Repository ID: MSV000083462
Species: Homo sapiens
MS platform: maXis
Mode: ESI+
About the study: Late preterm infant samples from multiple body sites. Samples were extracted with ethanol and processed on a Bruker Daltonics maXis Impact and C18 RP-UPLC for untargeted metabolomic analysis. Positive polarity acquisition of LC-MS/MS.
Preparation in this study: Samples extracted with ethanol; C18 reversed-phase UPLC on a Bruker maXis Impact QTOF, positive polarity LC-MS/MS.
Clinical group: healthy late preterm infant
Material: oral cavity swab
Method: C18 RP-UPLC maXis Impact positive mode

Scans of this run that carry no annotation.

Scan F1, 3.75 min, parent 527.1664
m/z           интенсивность
343.096       3
326.089       1
325.086       5
319.144       2
199.056       5
186.080       2
185.077       24
183.049       1
182.049       10
181.046       100
155.066       4
154.057       3
153.052       9
140.044       3
125.056       1
123.041       1

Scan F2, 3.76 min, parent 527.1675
m/z           интенсивность
525.270       1
525.179       1
343.096       2
326.088       1
325.087       5
321.156       2
319.143       4
319.111       2
285.058       1
283.078       1
247.079       2
233.073       2
199.057       5
186.080       2
185.078       25
183.051       1
182.049       11
181.046       100
171.061       1
155.066       5
154.059       2
153.052       7
151.040       1
149.055       1
140.043       2
109.028       1
105.033       1

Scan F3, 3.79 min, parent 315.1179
m/z           интенсивность
285.060       1
215.019       3
197.008       2
178.999       1
151.040       1
150.060       10
149.057       100
133.098       1
125.058       1
109.062       1
106.035       3
105.032       32
95.047        2

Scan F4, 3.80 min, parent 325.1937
m/z           интенсивность
325.193       100
323.177       37
323.141       21
285.062       10
267.047       9
265.136       8
230.065       18
225.105       9
215.017       25
203.140       8
197.007       13
181.042       15
178.997       14
163.109       8
163.075       8
159.077       6
149.091       10
149.056       14
147.078       6
145.100       8
139.073       6
135.078       7
125.091       6
121.100       6
111.078       6
109.065       6
105.070       7
105.032       32

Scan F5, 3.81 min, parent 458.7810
m/z           интенсивность
457.227       2
456.233       2
285.059       2
263.078       1
253.149       1
252.161       7
251.157       100
250.142       2
249.142       9
249.107       2
247.128       3
247.088       2
247.055       2
234.079       3
233.112       7
233.074       27
232.066       2
177.110       8
167.104       1
149.056       1
144.072       1
133.083       21
124.079       5
105.031       2
102.067       3
89.059        19
80.055        2
73.029        3

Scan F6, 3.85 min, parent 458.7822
m/z           интенсивность
457.273       5
311.123       3
303.083       3
285.097       3
285.061       6
282.079       3
259.084       3
251.157       25
251.127       4
250.143       7
249.143       30
247.124       4
247.059       3
234.077       6
233.115       3
233.073       100
215.019       3
199.093       3
197.006       4
181.046       3
177.108       4
161.095       5
151.039       4
149.059       6
123.046       4
109.063       3
105.031       7
89.060        6

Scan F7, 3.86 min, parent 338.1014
m/z           интенсивность
338.106       20
336.181       29
335.176       11
321.209       8
285.059       25
267.049       25
237.105       7
230.068       13
216.024       7
215.018       100
207.047       7
197.009       42
191.060       8
178.997       27
164.072       9
163.074       8
163.022       8
160.989       9
149.096       9
149.056       15
137.093       7
137.057       19
135.076       12
121.063       7
119.085       7
105.032       52
95.050        8
93.069        9

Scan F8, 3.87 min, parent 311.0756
m/z           интенсивность
311.076       17
246.103       1
245.099       11
236.029       1
230.075       4
218.019       7
173.055       7
158.005       1
157.077       7
157.012       3
156.074       100
156.009       41
155.066       9
154.059       11
149.058       1
141.051       4
140.043       1
127.048       4
126.063       1
125.056       3
120.054       2
110.058       3
109.046       2
108.043       38
93.053        2
92.049        21

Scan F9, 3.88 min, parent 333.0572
m/z           интенсивность
333.058       4
331.200       2
331.143       1
285.059       3
267.049       2
249.101       1
230.066       2
215.019       8
209.067       2
197.008       5
181.045       1
178.999       3
173.045       1
163.028       1
160.986       1
153.088       2
151.067       1
150.060       12
149.092       1
149.057       100
137.058       1
127.071       1
125.057       2
107.083       1
106.036       2
105.032       26
95.048        1

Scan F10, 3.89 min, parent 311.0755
m/z           интенсивность
311.076       16
246.102       1
245.099       11
230.075       4
218.018       7
173.056       7
158.005       2
157.077       7
157.012       3
156.074       100
156.009       39
155.066       8
154.058       11
149.057       3
141.051       4
127.048       4
126.064       1
125.056       3
124.048       1
120.053       2
110.058       4
109.046       2
108.043       38
105.032       2
93.053        2
92.048        22

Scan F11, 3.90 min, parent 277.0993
m/z           интенсивность
277.100       100
237.087       5
232.165       10
225.090       8
215.018       9
214.155       7
211.070       9
197.009       11
194.074       3
191.055       4
163.028       4
162.088       6
151.072       4
137.096       4
135.078       4
131.084       4
129.071       4
125.056       5
120.078       6
119.084       5
117.069       5
115.053       4
107.086       5
107.049       7
105.033       10
93.069        3
91.053        3
81.068        3

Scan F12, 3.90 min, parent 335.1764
m/z           интенсивность
335.177       100
333.162       6
333.057       3
285.057       5
267.049       7
249.038       2
233.028       3
230.063       2
216.024       2
215.018       18
209.067       3
198.017       2
197.009       15
181.042       5
178.999       6
163.026       3
160.988       5
151.066       4
150.060       27
149.091       2
149.057       37
147.114       2
145.020       2
133.097       2
125.057       2
106.037       4
105.032       25
93.067        2

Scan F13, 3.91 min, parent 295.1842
m/z           интенсивность
293.164       9
285.059       10
233.029       7
216.020       7
215.019       100
211.073       17
197.008       58
178.999       35
161.093       7
160.989       16
153.086       6
149.129       6
147.113       8
135.079       7
133.098       7
131.084       7
125.056       5
119.085       8
111.080       8
109.063       5
107.084       9
105.070       9
105.032       14
99.043        7
97.065        6
95.085        7
93.072        5
81.068        8

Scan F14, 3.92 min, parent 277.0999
m/z           интенсивность
277.100       100
232.164       6
215.019       6
177.110       6
163.028       5
162.088       5
161.091       5
160.112       5
151.040       4
149.057       4
148.077       7
147.082       5
137.093       5
135.078       5
133.097       6
133.061       12
123.078       5
121.101       5
119.082       7
109.101       4
107.047       12
105.068       6
105.030       5
98.972        4
95.084        5
95.047        6
91.052        7
81.069        5

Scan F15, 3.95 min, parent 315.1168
m/z           интенсивность
187.108       4
173.092       1
161.094       2
156.075       1
150.060       9
149.057       100
147.079       6
145.061       3
133.063       11
121.062       2
108.050       2
107.082       1
107.047       41
106.035       2
105.069       1
105.032       38
95.048        1
77.040        1

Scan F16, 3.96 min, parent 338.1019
m/z           интенсивность
338.106       74
336.179       81
335.176       34
319.200       28
319.145       22
297.038       24
267.045       25
215.017       100
209.195       24
198.182       21
197.008       79
196.094       22
181.083       21
181.039       26
178.999       41
160.986       29
149.092       35
137.057       33
133.099       23
125.095       24
121.062       28
119.046       22
113.095       23
109.063       28
107.044       35
105.032       61
99.046        29
95.085        25

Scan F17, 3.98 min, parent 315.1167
m/z           интенсивность
150.061       8
149.057       100
147.079       2
133.063       3
107.047       15
106.036       4
105.032       40

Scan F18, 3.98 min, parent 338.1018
m/z           интенсивность
338.100       66
336.239       21
336.174       63
335.174       29
295.195       21
285.059       51
241.073       35
231.054       25
223.092       32
217.062       24
215.016       100
197.007       53
178.998       37
177.083       23
163.071       21
159.114       25
151.072       34
149.092       36
149.059       45
139.070       28
137.092       29
135.078       50
123.040       25
109.099       33
105.068       25
105.032       57
99.041        26
97.060        21

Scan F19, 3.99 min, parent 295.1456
m/z           интенсивность
295.147       100
293.168       18
279.200       8
215.019       75
197.009       25
179.000       13
175.107       7
161.093       8
160.989       11
153.087       7
149.092       7
145.097       17
141.056       7
139.113       7
137.094       12
135.079       9
133.099       10
125.057       18
123.042       10
119.084       8
111.079       7
109.063       11
107.089       6
107.048       10
105.070       7
105.032       29
95.084        9
81.072        7

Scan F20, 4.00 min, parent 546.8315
m/z           интенсивность
545.271       1
339.105       5
338.102       19
337.192       2
337.154       3
337.099       100
335.178       6
335.134       1
325.161       1
321.124       1
277.086       2
249.146       2
247.082       1
234.079       4
233.113       4
233.073       17
177.110       7
164.038       2
163.037       7
155.101       2
151.039       2
149.056       2
144.075       2
133.083       14
124.078       4
102.067       1
89.059        8
73.029        1

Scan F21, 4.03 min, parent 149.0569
m/z           интенсивность
149.057       18
106.037       8
105.072       1
105.033       100
103.052       1
96.049        2
95.048        28
93.071        1
91.055        3
78.043        3
77.038        23

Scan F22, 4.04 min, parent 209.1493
m/z           интенсивность
150.061       2
149.093       2
149.056       43
135.079       1
133.099       1
131.082       1
119.084       2
111.079       1
109.098       2
109.062       2
107.084       2
106.037       3
105.070       1
105.032       100
103.052       1
99.042        1
95.048        12
93.068        2
91.053        2
81.068        1
79.054        2
77.038        8

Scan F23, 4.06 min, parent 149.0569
m/z           интенсивность
149.058       15
109.077       2
109.063       2
106.036       10
105.033       100
96.051        2
95.048        40
91.054        2
79.056        2
78.042        3
77.038        26

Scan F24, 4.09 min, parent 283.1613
m/z           интенсивность
281.131       4
265.142       5
221.114       3
215.019       14
209.065       3
197.007       9
189.125       4
181.037       4
178.997       10
149.060       5
147.077       10
145.098       3
137.092       3
135.078       4
133.061       7
131.084       4
123.078       3
121.098       5
119.083       6
108.050       9
107.047       100
105.067       5
105.032       16
99.078        3
95.086        3
95.049        4
81.069        3
77.040        3

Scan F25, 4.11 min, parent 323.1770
m/z           интенсивность
323.176       100
321.159       15
321.117       4
305.163       5
304.223       7
285.057       3
257.066       4
250.141       3
249.142       15
215.019       6
207.094       3
203.101       2
196.100       2
165.089       2
163.070       3
149.057       4
135.077       4
127.110       2
123.079       4
123.040       3
119.083       4
111.080       3
107.048       4
105.069       2
105.031       7
95.084        3
93.068        3

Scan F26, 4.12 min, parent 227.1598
m/z           интенсивность
215.017       14
163.107       14
151.110       9
150.059       7
149.057       62
145.098       10
135.114       8
135.075       7
133.101       9
131.082       8
130.075       7
121.100       10
121.063       7
119.084       6
117.066       9
111.076       7
109.099       16
107.084       15
106.036       21
105.067       13
105.033       100
99.042        12
97.064        9
95.084        14
95.049        10
91.053        12
79.054        6
77.038        9

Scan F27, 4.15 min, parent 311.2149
m/z           интенсивность
309.205       4
309.158       8
241.068       4
211.074       6
191.102       4
183.100       4
179.104       4
156.075       10
156.008       4
151.108       5
149.094       6
149.057       100
147.115       5
137.093       6
135.078       8
133.100       5
125.093       6
125.058       6
123.078       8
121.062       4
119.083       9
109.100       5
109.064       9
107.084       7
107.044       5
105.032       46
97.063        7
95.084        7

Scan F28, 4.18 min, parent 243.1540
m/z           интенсивность
174.132       7
173.129       19
163.110       5
158.107       5
149.091       6
147.114       11
145.098       15
143.083       7
139.109       25
134.100       7
133.099       100
131.083       20
123.114       15
121.100       10
119.082       12
119.047       6
109.097       5
109.062       7
107.084       18
105.069       22
99.043        7
95.086        10
93.068        10
91.053        7
85.065        5
81.070        10
79.053        6
71.050        5

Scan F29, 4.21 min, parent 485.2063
m/z           интенсивность
485.207       100
483.253       14
483.201       9
482.276       9
482.243       7
353.147       5
317.119       6
315.108       5
293.067       6
277.135       6
275.122       8
273.100       6
265.137       7
261.106       5
248.080       6
247.082       16
245.107       5
233.072       10
221.145       5
163.111       7
149.055       10
140.068       7
135.078       5
123.080       9
107.046       6

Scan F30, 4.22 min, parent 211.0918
m/z           интенсивность
203.092       4
201.077       3
193.073       2
185.078       1
183.066       1
150.060       3
149.056       45
135.116       1
133.014       2
129.018       1
115.005       2
107.085       1
106.036       6
105.068       3
105.032       100
95.084        2
95.048        10
93.069        2
91.052        2
77.038        8

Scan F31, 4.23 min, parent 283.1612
m/z           интенсивность
281.168       20
265.090       7
251.125       9
247.079       19
229.068       7
221.101       8
219.082       7
215.016       21
203.094       8
197.008       25
189.123       7
179.001       7
177.090       8
149.055       13
147.076       12
135.080       11
133.098       12
133.064       11
131.082       10
125.093       19
123.077       7
119.083       12
109.099       8
107.084       13
107.047       100
105.070       9
105.032       25
93.069        12

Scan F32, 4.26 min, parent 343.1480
m/z           интенсивность
293.210       6
211.164       5
209.150       12
209.109       5
193.155       7
181.045       14
164.074       9
163.073       100
159.117       7
155.104       9
153.089       7
149.095       5
147.115       6
137.092       7
135.078       11
133.098       8
131.084       5
127.109       7
125.092       8
125.058       6
123.079       12
111.078       5
109.063       6
107.082       7
106.035       7
105.032       99
99.043        7
97.064        8

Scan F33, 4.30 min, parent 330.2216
m/z           интенсивность
295.184       3
277.176       2
261.179       2
210.116       3
209.112       24
193.115       2
191.101       4
183.134       2
181.119       4
163.108       5
155.105       3
151.108       1
150.060       6
149.093       1
149.057       100
145.099       2
135.115       2
127.109       5
125.092       2
125.057       12
123.078       2
121.099       2
109.063       2
107.084       2
105.031       26
97.062        2
95.083        2
81.069        2

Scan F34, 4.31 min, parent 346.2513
m/z           интенсивность
293.206       61
275.194       68
235.163       28
217.154       28
211.165       87
207.134       31
193.155       70
189.123       73
183.135       27
175.143       37
165.125       46
163.071       52
155.103       72
151.109       42
149.093       68
147.113       36
137.094       32
135.113       27
133.097       34
127.109       89
125.094       55
123.078       100
109.099       35
107.084       66
106.035       44
105.032       67
99.079        26
95.085        27

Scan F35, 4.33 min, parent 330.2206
m/z           интенсивность
295.184       8
277.173       3
259.164       3
210.117       5
209.113       51
192.104       2
191.103       11
183.134       3
182.122       2
181.118       8
173.094       2
165.124       2
163.108       8
155.103       4
150.060       6
149.093       3
149.057       100
145.099       2
135.115       4
127.109       7
125.057       25
123.078       4
121.098       4
121.063       4
107.082       3
105.032       27
97.064        4
95.083        3

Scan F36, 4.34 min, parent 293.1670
m/z           интенсивность
293.166       75
291.149       12
215.018       17
209.113       64
197.007       16
191.102       22
181.118       19
173.093       10
163.108       34
151.108       9
149.093       25
149.057       10
145.097       15
135.114       17
135.078       9
131.084       9
127.109       31
125.057       100
123.077       15
121.099       33
121.063       21
119.082       11
109.064       9
107.084       17
99.078        10
97.064        31
95.085        11
93.068        11

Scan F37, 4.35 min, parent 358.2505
m/z           интенсивность
295.188       7
277.173       5
209.113       25
203.102       6
191.104       5
181.118       5
164.076       5
163.112       5
163.072       100
161.093       5
155.102       7
153.087       6
151.106       5
151.071       5
149.057       5
147.112       5
137.095       5
137.059       7
135.075       5
133.099       8
127.109       10
125.093       7
125.057       10
123.078       11
121.062       5
109.062       5
105.031       53
93.069        6

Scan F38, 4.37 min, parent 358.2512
m/z           интенсивность
295.183       6
268.124       4
267.118       8
246.037       10
217.061       5
209.115       13
202.048       4
199.059       4
175.109       5
167.068       4
164.075       6
163.072       100
161.097       5
159.115       4
155.106       4
153.090       6
149.056       8
147.113       4
137.055       7
135.115       8
135.079       9
127.108       7
125.097       6
109.064       7
107.082       8
106.034       7
105.032       74
93.066        5

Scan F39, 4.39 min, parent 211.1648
m/z           интенсивность
209.196       6
175.145       2
150.058       3
149.056       44
147.114       2
136.118       2
135.114       26
134.102       2
133.099       12
123.079       2
120.090       2
119.083       6
109.061       2
107.084       13
106.035       4
105.067       8
105.032       100
99.042        5
97.063        3
95.084        7
95.048        13
93.068        8
91.053        7
83.086        2
81.069        3
79.053        4
77.039        7
71.049        3

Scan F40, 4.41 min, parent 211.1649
m/z           интенсивность
209.197       8
175.143       3
152.129       3
150.058       4
149.056       40
147.113       2
137.090       2
135.114       12
133.099       11
131.085       2
125.055       2
119.083       8
111.079       2
107.084       8
106.035       3
105.067       6
105.032       100
99.042        6
97.063        3
95.083        5
95.048        11
93.068        8
91.054        5
85.062        3
81.068        2
79.055        3
77.038        6
71.049        4

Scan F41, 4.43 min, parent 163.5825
m/z           интенсивность
107.039       1
106.036       9
105.033       100
96.051        3
95.047        28
91.054        2
78.041        2
77.038        17

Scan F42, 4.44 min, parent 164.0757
m/z           интенсивность
106.036       6
105.033       100
96.050        2
95.047        26
91.052        1
78.041        1
77.038        17

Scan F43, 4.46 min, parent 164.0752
m/z           интенсивность
106.037       6
105.033       100
96.050        2
95.048        27
91.053        1
78.041        2
77.038        19

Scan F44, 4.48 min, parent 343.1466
m/z           интенсивность
223.128       5
215.018       5
205.117       5
167.066       3
164.075       6
163.107       11
163.072       81
161.092       3
155.103       3
155.071       3
151.109       5
149.093       4
147.113       3
145.098       3
139.106       3
137.094       5
135.076       6
127.108       3
125.094       5
125.058       3
121.061       4
119.084       4
109.064       6
107.084       8
106.034       7
105.032       100
97.064        3
95.087        6

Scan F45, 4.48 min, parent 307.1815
m/z           интенсивность
307.182       100
305.171       7
290.209       4
235.077       3
229.025       3
215.020       7
205.119       4
190.085       3
185.044       3
173.130       4
165.091       5
163.108       3
161.092       4
152.068       3
149.092       4
141.090       3
137.092       3
135.077       4
135.043       3
123.079       5
107.083       3
105.068       6
105.031       8
99.043        3
95.084        4
95.048        5
91.054        3
79.054        4

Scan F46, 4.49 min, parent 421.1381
m/z           интенсивность
421.138       100
419.232       6
419.198       3
361.194       1
335.176       1
333.087       1
307.143       1
305.132       1
305.092       1
299.102       1
285.058       1
247.084       1
232.124       1
229.063       1
215.018       1
204.043       1
180.986       2
179.101       1
152.991       1
149.056       2
135.075       1
123.039       1
105.032       1

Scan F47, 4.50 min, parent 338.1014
m/z           интенсивность
338.101       81
336.213       23
336.177       100
335.225       18
335.179       33
291.148       17
285.057       18
234.105       20
219.061       28
215.021       74
201.072       20
197.008       65
173.127       19
167.068       51
155.082       21
149.054       31
147.115       17
137.091       21
135.076       37
133.101       19
125.057       20
123.040       19
119.084       20
111.079       21
105.031       62
95.085        28
91.052        21
81.069        26

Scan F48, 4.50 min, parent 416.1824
m/z           интенсивность
399.111       4
313.089       11
301.127       4
296.091       17
295.079       11
285.059       4
277.166       4
261.107       4
258.098       4
233.098       5
215.018       12
197.008       13
193.081       5
191.060       4
178.998       8
167.068       4
155.104       5
150.060       12
149.093       5
149.056       100
145.046       6
143.105       4
127.108       5
119.085       5
109.063       5
105.031       31
99.042        4
93.068        4

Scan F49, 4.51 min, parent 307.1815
m/z           интенсивность
307.181       100
305.168       6
239.073       3
229.023       4
215.017       9
197.007       3
175.109       2
163.108       3
163.071       2
161.093       3
153.086       3
147.079       3
145.096       3
135.113       3
127.074       3
125.094       3
123.076       3
109.065       3
107.082       5
105.032       11
95.084        3
93.067        4
81.067        4

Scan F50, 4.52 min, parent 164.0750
m/z           интенсивность
106.036       9
105.033       100
96.051        2
95.047        27
78.041        1
77.038        19

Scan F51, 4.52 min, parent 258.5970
m/z           интенсивность
233.028       3
229.032       4
219.011       2
216.022       7
215.018       63
211.024       5
209.066       2
198.011       3
197.008       48
193.014       2
191.053       3
183.031       1
180.001       2
178.998       27
173.046       1
164.076       5
163.072       33
161.990       1
160.987       13
151.024       3
133.015       3
130.999       2
115.004       3
112.989       2
106.035       8
105.031       100
95.047        5
77.038        3
